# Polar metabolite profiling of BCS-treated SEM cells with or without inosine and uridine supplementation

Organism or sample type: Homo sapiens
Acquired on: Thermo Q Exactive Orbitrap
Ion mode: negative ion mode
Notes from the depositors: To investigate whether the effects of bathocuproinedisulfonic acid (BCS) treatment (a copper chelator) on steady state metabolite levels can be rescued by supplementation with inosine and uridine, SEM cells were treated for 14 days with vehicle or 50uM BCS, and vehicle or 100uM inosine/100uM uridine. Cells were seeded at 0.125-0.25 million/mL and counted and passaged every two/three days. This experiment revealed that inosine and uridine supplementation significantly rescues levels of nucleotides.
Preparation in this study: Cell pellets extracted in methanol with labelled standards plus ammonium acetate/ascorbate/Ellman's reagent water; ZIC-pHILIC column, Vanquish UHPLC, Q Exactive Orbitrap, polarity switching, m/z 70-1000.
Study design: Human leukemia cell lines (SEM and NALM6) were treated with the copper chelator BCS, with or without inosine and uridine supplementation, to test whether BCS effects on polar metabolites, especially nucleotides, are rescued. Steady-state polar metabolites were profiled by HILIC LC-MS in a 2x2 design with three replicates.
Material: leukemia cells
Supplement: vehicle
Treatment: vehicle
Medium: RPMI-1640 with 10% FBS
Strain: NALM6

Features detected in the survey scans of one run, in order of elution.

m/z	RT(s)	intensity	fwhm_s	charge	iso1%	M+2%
274.950	857	6.4e4	30	-	-	-
389.985	857	5.2e4	141	-	-	-
394.944	857	4.8e4	48	-	-	-
401.036	857	2.7e4	12	-	-	-
204.031	857	2.6e4	41	-	-	-
254.982	858	1.2e6	18	1	7	-
119.000	858	3.2e5	16	-	-	-
456.024	858	3.8e4	12	-	-	-
114.935	858	3.1e4	18	-	-	-
138.021	859	7.0e5	11	-	-	-
116.930	859	4.7e5	30	-	-	-
288.950	859	7.5e4	105	-	-	-
185.119	859	2.5e4	23	-	-	-
242.961	860	4.2e4	41	-	-	-
213.041	860	3.4e4	20	-	-	-
190.984	860	3.4e4	14	-	-	-
252.966	860	3.0e4	13	-	-	-
228.014	860	3.0e4	32	-	-	-
192.912	861	5.9e4	50	-	-	-
112.939	861	5.1e4	19	-	-	-
374.045	863	3.5e4	12	-	-	-
183.000	863	3.0e4	23	-	-	-
449.057	863	2.8e4	27	-	-	-
290.968	863	2.8e4	14	-	-	-
335.026	863	2.8e4	20	-	-	-
80.965	864	7.7e5	12	-	-	-
221.083	864	3.1e4	43	-	-	-
245.030	864	2.9e4	19	-	-	-
182.994	864	2.7e4	16	-	-	-
89.024	865	6.3e5	18	-	-	-
235.122	865	2.6e4	19	-	-	-
127.053	865	2.5e4	10	-	-	-
373.041	866	2.1e5	14	-	-	-
503.981	866	6.4e4	31	-	-	-
273.942	866	4.7e4	59	-	-	-
442.963	866	4.2e4	36	-	-	-
143.036	866	3.2e4	8	-	-	-
609.097	866	2.6e4	14	-	-	-
116.930	869	3.9e5	124	-	-	-
507.063	869	9.4e4	25	-	-	-
468.959	869	3.8e4	54	-	-	-
100.004	869	3.6e4	86	-	-	-
315.001	869	3.2e4	24	-	-	-
385.042	869	2.7e4	22	-	-	-
215.998	869	2.5e4	10	-	-	-
197.959	870	6.2e4	221	-	-	-
313.020	870	4.5e4	13	-	-	-
350.861	870	4.3e4	48	-	-	-
225.005	870	3.6e4	5	-	-	-
217.977	870	3.1e4	24	-	-	-
415.052	870	2.7e4	29	-	-	-
111.030	870	2.7e4	16	-	-	-
269.212	871	3.0e4	14	-	-	-
541.068	872	3.7e4	17	-	-	-
398.957	872	3.5e4	47	-	-	-
187.062	872	3.1e4	54	-	-	-
138.972	872	2.8e4	55	-	-	-
255.015	872	2.6e4	11	-	-	-
363.038	872	2.5e4	25	-	-	-
356.026	873	9.1e4	19	-	-	-
175.088	873	2.7e4	22	-	-	-
127.005	875	5.9e5	43	-	-	-
83.025	875	4.0e4	20	-	-	-
197.010	875	3.3e4	17	-	-	-
281.249	875	2.5e4	30	-	-	-
313.004	876	5.4e5	257	1	8	-
381.970	876	3.2e5	28	-	-	-
272.883	876	2.9e5	52	-	-	-
390.981	876	1.8e5	130	-	-	-
196.904	876	4.7e4	53	-	-	-
259.921	876	4.1e4	150	-	-	-
210.932	876	3.9e4	36	-	-	-
164.985	876	3.3e4	151	-	-	-
215.020	876	3.2e4	13	-	-	-
317.015	876	2.8e4	29	-	-	-
199.955	876	2.7e4	31	-	-	-
80.965	877	7.2e5	6	-	-	-
195.907	877	1.7e5	60	-	-	-
531.976	877	4.4e4	23	-	-	-
330.980	877	3.4e4	44	-	-	-
274.880	877	2.9e4	40	-	-	-
169.027	877	2.9e4	29	-	-	-
135.946	877	2.8e4	31	-	-	-
166.045	877	2.6e4	6	-	-	-
118.011	877	2.6e4	8	-	-	-
89.024	878	6.1e5	17	1	5	-
383.966	878	4.7e4	32	-	-	-
428.933	878	3.3e4	54	-	-	-
445.062	878	2.8e4	12	-	-	-
138.021	879	6.7e5	19	-	-	-
570.998	879	1.2e5	32	-	-	-
186.991	879	4.0e4	22	-	-	-
242.962	879	3.6e4	24	-	-	-
150.003	879	3.1e4	19	-	-	-
129.021	881	1.5e6	6	-	-	-
219.042	881	4.0e4	113	-	-	-
501.216	881	3.3e4	35	-	-	-
100.012	881	3.2e4	54	-	-	-
450.948	881	3.1e4	17	-	-	-
335.026	881	3.1e4	19	-	-	-
